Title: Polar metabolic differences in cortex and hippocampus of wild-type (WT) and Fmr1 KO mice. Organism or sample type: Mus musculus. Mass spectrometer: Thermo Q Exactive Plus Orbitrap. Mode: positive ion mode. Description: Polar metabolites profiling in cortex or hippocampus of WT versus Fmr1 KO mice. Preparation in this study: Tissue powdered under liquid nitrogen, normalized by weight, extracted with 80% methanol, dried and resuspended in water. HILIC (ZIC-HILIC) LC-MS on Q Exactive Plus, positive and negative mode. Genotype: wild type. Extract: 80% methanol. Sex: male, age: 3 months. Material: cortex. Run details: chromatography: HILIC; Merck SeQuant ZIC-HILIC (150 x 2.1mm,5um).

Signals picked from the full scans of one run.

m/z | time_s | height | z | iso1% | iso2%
243.109 | 436 | 2.1e5 | - | - | -
213.063 | 436 | 1.2e5 | - | - | -
274.187 | 438 | 4.9e5 | - | - | -
652.387 | 438 | 3.9e5 | - | - | -
146.122 | 438 | 3.5e5 | - | - | -
188.035 | 438 | 1.6e5 | - | - | -
151.097 | 438 | 1.5e5 | - | - | -
146.135 | 438 | 1.2e5 | - | - | -
203.139 | 439 | 4.1e5 | - | - | -
144.102 | 439 | 4.0e5 | - | - | -
902.757 | 439 | 3.3e5 | - | - | -
244.129 | 439 | 3.0e5 | - | - | -
82.014 | 439 | 2.3e5 | - | - | -
714.279 | 439 | 2.1e5 | - | - | -
689.201 | 441 | 3.7e5 | - | - | -
112.076 | 441 | 3.5e5 | - | - | -
307.095 | 441 | 2.0e5 | - | - | -
212.091 | 441 | 1.6e5 | - | - | -
129.066 | 441 | 1.4e5 | - | - | -
230.027 | 441 | 1.1e5 | - | - | -
417.376 | 441 | 9.1e4 | - | - | -
473.243 | 441 | 8.7e4 | - | - | -
902.845 | 442 | 3.0e5 | - | - | -
162.180 | 442 | 1.9e5 | - | - | -
239.149 | 442 | 1.2e5 | - | - | -
149.027 | 444 | 2.4e5 | - | - | -
247.129 | 444 | 2.3e5 | - | - | -
136.022 | 445 | 5.2e5 | - | - | -
596.077 | 445 | 5.2e5 | 1 | 22 | -
279.119 | 445 | 4.0e5 | - | - | -
472.240 | 445 | 2.9e5 | - | - | -
123.041 | 445 | 2.8e5 | - | - | -
344.091 | 445 | 2.4e5 | - | - | -
246.181 | 445 | 1.4e5 | - | - | -
215.154 | 446 | 3.9e5 | - | - | -
284.197 | 446 | 1.7e5 | - | - | -
825.482 | 446 | 1.4e5 | - | - | -
156.102 | 446 | 7.2e4 | - | - | -
291.021 | 448 | 1.2e5 | - | - | -
96.045 | 448 | 8.9e4 | - | - | -
